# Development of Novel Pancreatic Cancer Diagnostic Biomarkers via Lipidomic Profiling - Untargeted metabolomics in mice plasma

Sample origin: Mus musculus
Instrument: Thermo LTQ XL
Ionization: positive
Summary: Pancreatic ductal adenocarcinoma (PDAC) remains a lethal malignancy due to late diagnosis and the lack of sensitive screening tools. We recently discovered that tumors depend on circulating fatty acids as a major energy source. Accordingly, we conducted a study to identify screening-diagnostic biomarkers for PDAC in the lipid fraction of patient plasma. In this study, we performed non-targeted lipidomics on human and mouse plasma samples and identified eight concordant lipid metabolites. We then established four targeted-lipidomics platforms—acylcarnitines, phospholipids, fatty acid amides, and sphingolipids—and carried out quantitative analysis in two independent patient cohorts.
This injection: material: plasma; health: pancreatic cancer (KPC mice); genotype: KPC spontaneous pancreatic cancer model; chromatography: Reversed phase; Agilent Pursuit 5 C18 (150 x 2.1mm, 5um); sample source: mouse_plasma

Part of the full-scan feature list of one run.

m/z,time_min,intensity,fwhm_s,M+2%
115.382,0.24,2.9e5,6,-
171.098,0.32,3.0e5,7,-
280.161,0.36,2.9e5,5,-
115.355,0.75,4.5e5,12,-
280.161,0.79,3.1e5,9,-
152.946,0.82,3.2e5,10,-
199.168,1.02,2.9e5,5,-
80.947,1.14,7.3e5,4,-
83.046,1.16,2.1e6,12,-
216.922,1.17,1.6e6,13,-
104.106,1.17,7.4e5,4,-
225.033,1.20,8.3e5,4,-
203.051,1.21,1.5e7,12,-
90.976,1.22,1.6e6,11,-
226.950,1.22,2.6e6,10,-
158.963,1.22,2.5e6,11,-
219.025,1.22,2.2e6,12,-
140.067,1.23,3.7e6,10,-
281.171,1.23,1.8e6,17,-
301.140,1.25,3.9e6,15,-
217.103,1.26,6.6e6,12,-
118.086,1.26,1.8e6,17,-
261.130,1.26,1.5e6,13,-
115.036,1.26,1.0e6,5,-
270.976,1.27,1.5e6,4,-
231.119,1.27,8.6e5,5,-
135.002,1.29,3.8e6,10,-
157.083,1.30,1.6e6,18,-
275.145,1.30,9.1e5,7,-
132.101,1.33,5.2e6,16,-
166.085,1.34,1.5e6,11,-
289.161,1.35,1.4e6,8,-
245.135,1.35,1.2e6,4,-
333.187,1.35,1.2e6,3,-
414.214,1.36,6.6e5,6,-
273.066,1.38,1.8e6,4,-
347.202,1.38,8.4e5,2,-
80.947,1.38,6.4e5,5,-
251.084,1.43,1.5e6,6,-
455.300,1.43,1.0e6,6,-
275.081,1.50,9.7e5,5,-
229.140,1.50,2.4e6,6,-
253.099,1.50,1.9e6,7,-
340.110,1.50,8.9e5,3,-
207.158,1.53,3.2e6,6,-
391.229,1.54,1.2e6,5,-
359.202,1.55,1.5e6,10,-
267.115,1.60,5.2e6,8,-
301.099,1.60,2.4e6,8,-
289.097,1.60,2.2e6,8,-
168.047,1.65,9.5e6,9,-
405.244,1.66,2.2e6,6,-
373.218,1.68,1.6e6,6,-
121.122,1.70,1.8e7,115,-
61.064,1.70,8.0e6,115,-
79.075,1.70,2.2e6,112,-
376.258,1.77,7.3e7,14,3
751.509,1.77,2.0e6,10,-
393.284,1.82,2.0e7,17,-
398.240,1.82,8.4e6,27,-
103.111,1.83,9.5e6,116,-
419.259,1.86,2.6e6,8,-
373.218,1.86,1.4e6,8,-
421.315,1.92,9.8e5,17,-
449.347,1.92,9.7e5,10,-
403.264,1.97,6.7e5,4,-
357.223,1.97,6.6e5,5,-
104.114,1.97,6.4e5,55,-
433.275,2.09,2.3e6,9,-
387.233,2.09,1.3e6,10,-
401.249,2.09,6.8e5,7,-
145.016,2.16,1.2e6,76,-
135.101,2.17,1.1e6,110,-
392.253,2.20,1.3e6,9,-
414.234,2.20,6.7e5,7,-
260.236,2.28,2.4e6,7,-
239.161,2.32,1.1e6,9,-
199.168,2.32,6.6e5,22,-
447.290,2.33,1.9e6,9,-
401.249,2.33,1.0e6,9,-
433.274,2.33,7.1e5,8,-
157.083,2.33,6.8e5,51,-
122.125,2.42,1.3e6,109,-
205.074,2.42,1.1e6,62,-
280.161,2.59,4.9e5,9,-
461.306,2.65,1.4e6,7,-
277.179,2.66,6.8e5,6,-
415.264,2.66,6.7e5,4,-
274.273,2.68,1.0e6,11,-
235.168,2.68,5.7e5,5,-
239.199,2.80,5.2e5,4,-
288.288,2.86,6.8e6,12,-
185.116,2.93,7.5e5,7,-
259.189,2.95,9.2e6,11,-
281.171,2.95,5.9e6,10,-
260.232,2.95,2.0e6,5,-
279.158,2.98,6.6e6,23,-
301.140,3.00,6.8e6,23,-
149.023,3.00,4.3e6,13,-
205.084,3.00,1.8e6,12,-
393.309,3.11,4.2e7,6,3
415.291,3.11,4.8e6,7,-
290.283,3.15,6.9e6,12,-
352.306,3.20,4.9e6,6,-
344.278,3.20,1.7e6,5,-
349.233,3.20,2.0e6,6,-
287.220,3.30,2.5e7,8,-
309.202,3.31,5.2e7,9,-
199.168,3.31,4.6e7,7,-
325.176,3.31,3.7e6,8,-
111.116,3.32,1.9e7,6,-
69.069,3.32,2.8e6,6,-
304.247,3.33,2.2e7,8,-
329.257,3.42,8.8e5,2,-
281.171,3.49,2.1e6,21,-
280.161,3.49,6.9e5,11,-
590.487,3.54,1.2e6,4,-
468.306,3.54,1.0e6,4,-
302.143,3.54,7.6e5,11,-
157.083,3.54,5.6e5,9,-
518.321,3.56,8.5e5,5,-
351.321,3.63,8.3e5,5,-
494.322,3.65,2.4e6,5,-
79.075,3.65,1.7e6,43,-
122.125,3.65,1.0e6,37,-
135.101,3.65,8.2e5,27,-
569.340,3.65,6.8e5,2,-
228.231,3.72,2.5e6,4,-
568.337,3.76,3.2e6,4,-
544.337,3.76,7.3e6,5,-
316.320,3.76,2.1e6,18,-
566.319,3.76,9.2e5,3,-
520.337,3.81,2.4e7,7,5
542.318,3.81,2.2e6,8,-
200.200,3.84,2.5e6,5,-
288.267,3.88,6.8e5,2,-
255.242,3.94,1.1e7,4,-
214.252,3.94,2.0e6,8,-
301.139,3.94,2.0e6,8,-
309.250,3.94,1.3e6,2,-
281.171,3.94,1.0e6,7,-
546.353,3.96,1.4e6,2,-
522.352,3.97,2.9e6,3,-
115.337,4.00,7.9e5,2,-
496.337,4.03,4.5e7,7,4
518.320,4.03,4.1e6,8,-
337.272,4.05,1.1e7,5,-
355.283,4.05,1.1e7,7,-
263.236,4.05,2.2e6,7,-
522.352,4.10,1.4e7,6,-
544.335,4.10,1.9e6,4,-
372.309,4.13,5.8e6,5,-
377.265,4.14,1.1e7,9,-
318.314,4.16,2.7e6,10,-
269.257,4.17,3.8e6,4,-
256.262,4.20,2.3e7,4,-
230.247,4.20,1.1e7,20,-
316.320,4.20,2.6e6,11,-
325.309,4.22,6.1e6,13,-
365.301,4.22,3.6e6,14,-
283.262,4.23,2.4e6,9,-
231.250,4.23,1.4e6,6,-
313.272,4.24,3.4e6,4,-
510.353,4.25,2.0e6,3,-
282.278,4.29,9.3e6,6,-
283.278,4.29,1.8e6,2,-
270.278,4.31,2.2e6,4,-
228.231,4.32,2.7e7,5,-
379.280,4.33,1.1e7,4,-
339.288,4.33,8.8e6,4,-
357.298,4.33,4.5e6,4,-
353.264,4.33,3.1e6,4,-
301.140,4.34,2.0e6,23,-
283.273,4.39,7.3e7,4,-
240.267,4.39,4.0e6,3,-
337.281,4.40,1.9e7,3,-
546.351,4.43,5.6e6,5,-
524.369,4.45,2.2e7,6,5
356.293,4.45,1.4e6,4,-
79.075,4.48,1.2e6,7,-
298.309,4.50,5.7e6,5,-
242.247,4.55,9.0e6,5,-
228.195,4.55,3.2e6,4,-
270.278,4.57,2.0e7,4,-
324.325,4.58,1.8e6,2,-
297.289,4.61,6.5e6,4,-
371.100,4.64,6.9e6,6,-
413.264,4.66,1.8e7,6,-
284.293,4.66,1.6e7,4,-
306.276,4.66,4.0e6,2,-
332.293,4.66,3.2e6,3,-
149.023,4.68,3.7e6,19,-
391.283,4.69,2.5e7,12,-
279.158,4.69,3.4e6,21,-
473.315,4.70,7.4e6,4,-
310.309,4.72,4.9e6,4,-
371.314,4.73,1.1e7,8,-
393.296,4.73,4.2e6,12,-
358.309,4.74,3.1e6,3,-
312.325,4.76,5.4e6,4,-
256.262,4.78,6.9e7,7,-
298.309,4.78,2.5e6,4,-
377.297,4.84,1.2e6,3,-
311.304,4.85,7.0e7,6,2
365.312,4.85,9.5e6,5,-
381.286,4.85,1.5e6,5,-
268.299,4.86,3.5e6,5,-
621.601,4.86,1.8e6,3,-
244.262,4.91,1.1e6,6,-
230.247,4.92,1.2e6,6,-
326.340,4.96,1.1e7,5,-
280.262,4.99,1.4e6,4,-
445.118,5.00,1.4e6,4,-
462.144,5.00,1.2e6,3,-
282.278,5.01,1.3e6,12,-
79.075,5.03,8.9e5,5,-
270.278,5.03,1.1e7,4,-
298.309,5.04,2.7e7,5,-
320.291,5.04,1.6e6,4,-
352.356,5.07,2.1e6,5,-
312.325,5.07,2.1e6,6,-
340.356,5.07,9.8e5,3,-
505.343,5.10,1.4e6,3,-
301.140,5.11,1.6e6,21,-
496.337,5.11,1.0e6,4,-
407.384,5.15,9.2e6,11,-
98.984,5.16,2.7e6,6,-
436.361,5.17,1.1e7,7,-
323.233,5.17,4.0e6,7,-
211.108,5.17,1.6e6,5,-
869.709,5.17,1.5e6,2,-
457.339,5.18,6.0e6,7,-
435.358,5.19,4.0e7,7,-
338.340,5.19,3.6e7,9,-
360.322,5.19,6.8e6,10,-
340.355,5.26,1.0e7,5,-
366.321,5.28,2.9e6,5,-
524.368,5.28,1.3e6,3,-
284.293,5.30,1.0e8,6,2
149.023,5.30,1.7e6,15,-
421.323,5.30,4.9e6,4,-
391.283,5.30,2.2e6,10,-
179.063,5.30,2.0e6,30,-
259.189,5.30,1.6e6,57,-
279.158,5.31,2.1e6,16,-
405.328,5.31,2.1e6,3,-
298.309,5.34,2.6e6,8,-
419.343,5.37,1.3e6,3,-
340.320,5.38,1.1e6,5,-
256.262,5.42,8.7e5,5,-
447.342,5.55,1.6e7,20,-
308.293,5.55,2.6e6,5,-
313.236,5.55,1.9e6,14,-
341.267,5.56,1.1e6,7,-
298.309,5.56,1.1e6,2,-
127.147,5.56,1.0e6,5,-
425.360,5.57,5.1e7,15,5
281.210,5.57,4.2e6,17,-
871.696,5.57,8.6e5,3,-
242.283,5.59,6.0e6,12,-
463.317,5.59,3.7e6,14,-
155.069,5.60,1.3e6,15,-
396.418,5.64,1.1e6,3,-
326.340,5.69,9.2e5,2,-
682.631,5.71,1.6e6,11,-
322.309,5.80,8.8e5,3,-
258.278,5.84,4.7e7,36,-
391.282,5.84,9.0e5,24,-
442.352,5.84,6.7e6,6,-
301.140,5.84,2.4e6,27,-
312.325,5.85,2.4e6,6,-
149.023,5.87,1.2e6,28,-
281.171,5.89,1.2e6,20,-
256.262,5.93,5.0e5,3,-
104.106,5.99,5.5e5,5,-
209.051,6.03,5.9e5,24,-
157.083,6.03,5.2e5,12,-
135.101,6.10,4.4e5,12,-
368.350,6.11,7.9e5,12,-
756.550,6.12,1.0e6,7,-
157.083,6.19,3.4e5,4,-
424.449,6.20,1.0e6,5,-
79.075,6.24,6.7e5,43,-
122.125,6.24,3.6e5,4,-
782.566,6.30,2.4e6,7,-
920.721,6.30,6.8e5,4,-
663.450,6.32,7.2e6,6,10
685.432,6.32,9.2e5,7,-
115.349,6.32,7.0e5,5,-
703.571,6.33,2.7e6,4,-
104.106,6.34,7.8e5,13,-
806.565,6.38,2.1e6,7,-
379.353,6.44,8.9e6,8,-
209.050,6.44,3.3e5,9,-
122.125,6.44,3.2e5,13,-
259.203,6.44,4.3e5,9,-
279.158,6.44,2.8e5,11,-
782.566,6.50,2.1e6,6,13
808.582,6.56,2.5e5,3,-
760.572,6.61,3.0e5,14,-
115.343,6.63,1.8e5,3,-
115.334,6.65,1.9e5,5,-
149.022,6.82,2.5e5,8,-
185.092,6.83,2.7e5,7,-
135.101,6.83,2.3e5,12,-
195.035,6.83,2.1e5,6,-
780.548,6.84,2.2e5,17,-
209.050,6.86,3.1e5,11,-
104.106,6.87,3.9e5,8,-
281.171,6.88,3.6e5,7,-
452.480,6.90,1.6e6,10,-
259.203,6.91,6.2e5,4,-
115.346,6.91,4.9e5,2,-
145.984,6.91,3.9e5,2,-
370.353,6.93,4.0e6,7,-
782.566,6.93,6.5e5,8,-
758.566,6.95,3.3e6,8,-
784.581,6.95,1.4e6,9,-
810.597,6.95,4.9e5,4,-
369.349,6.96,1.5e7,7,-
104.106,6.96,5.4e5,4,-
391.282,6.99,4.3e5,8,-
301.139,7.00,8.7e5,15,-
768.586,7.00,5.2e5,4,-
149.022,7.02,5.1e5,10,-
279.158,7.03,6.6e5,14,-
281.170,7.03,4.1e5,6,-
259.203,7.06,6.4e5,6,-
259.281,7.08,9.8e5,9,-
734.566,7.11,5.6e5,6,-
834.597,7.11,5.2e5,5,-
272.293,7.14,1.3e6,24,-
115.363,7.14,5.3e5,3,-
284.293,7.14,4.6e5,22,-
122.125,7.14,3.3e5,23,-
760.582,7.17,1.9e6,7,-
810.596,7.27,1.2e6,7,-
383.365,7.27,3.1e5,7,-
466.495,7.30,2.7e5,4,-
185.092,7.31,3.3e5,11,-
143.045,7.31,2.7e5,10,-
115.345,7.33,2.6e5,5,-
786.597,7.38,2.3e6,20,-
145.984,7.38,2.1e5,2,-
788.603,7.42,2.6e5,11,-
421.399,7.54,5.5e5,8,-
195.035,7.54,2.4e5,5,-
104.106,7.57,4.1e5,10,-
259.201,7.62,6.7e5,10,-
115.348,7.66,3.4e5,4,-
480.511,7.73,6.7e6,12,5
230.246,7.78,3.1e5,11,-
104.106,7.83,5.6e5,20,-
259.271,7.91,8.7e5,7,-
195.035,7.91,4.1e5,23,-
135.101,7.91,4.0e5,26,-
259.189,7.92,1.1e6,22,-
259.281,7.93,9.4e5,30,-
143.045,7.95,5.7e5,5,-
230.246,7.98,4.3e5,10,-
157.083,8.00,4.2e5,10,-
494.527,8.01,9.2e5,23,-
259.281,8.03,8.3e5,3,-
391.282,8.03,4.8e5,32,-
270.314,8.04,7.9e6,13,-
143.045,8.13,4.1e5,5,-
788.613,8.17,5.0e5,7,-
259.204,8.20,9.5e5,8,-
259.281,8.20,8.8e5,8,-
104.106,8.30,5.9e5,8,-
79.075,8.36,4.3e5,5,-
230.247,8.38,4.6e5,14,-
259.281,8.40,1.1e6,9,-
288.315,8.46,6.5e5,32,-
286.309,8.52,3.8e7,146,-
104.106,8.53,6.2e5,7,-
104.106,8.59,5.5e5,3,-
647.456,8.65,1.9e6,11,-
508.543,8.72,8.2e6,13,-
104.106,8.72,1.1e6,10,-
509.546,8.77,2.9e6,12,-
259.281,8.78,1.2e6,25,-
259.206,8.81,1.1e6,8,-
259.189,8.88,1.3e6,4,-
463.446,9.04,1.7e7,12,-
259.266,9.11,1.4e6,12,-
259.189,9.11,1.2e6,13,-
522.558,9.12,9.0e5,19,-
259.189,9.33,1.3e6,9,-
482.951,9.35,6.4e5,7,-
259.269,9.47,1.1e6,7,-
104.106,9.55,6.7e5,4,-
369.350,9.67,1.4e6,48,-
104.106,9.70,7.5e5,8,-
258.278,9.72,7.6e6,150,-
259.281,9.87,1.2e6,27,-
259.205,9.89,1.3e6,20,-
143.045,9.89,7.0e5,55,-
482.951,9.93,8.2e5,34,-
536.574,10.00,5.6e6,16,-
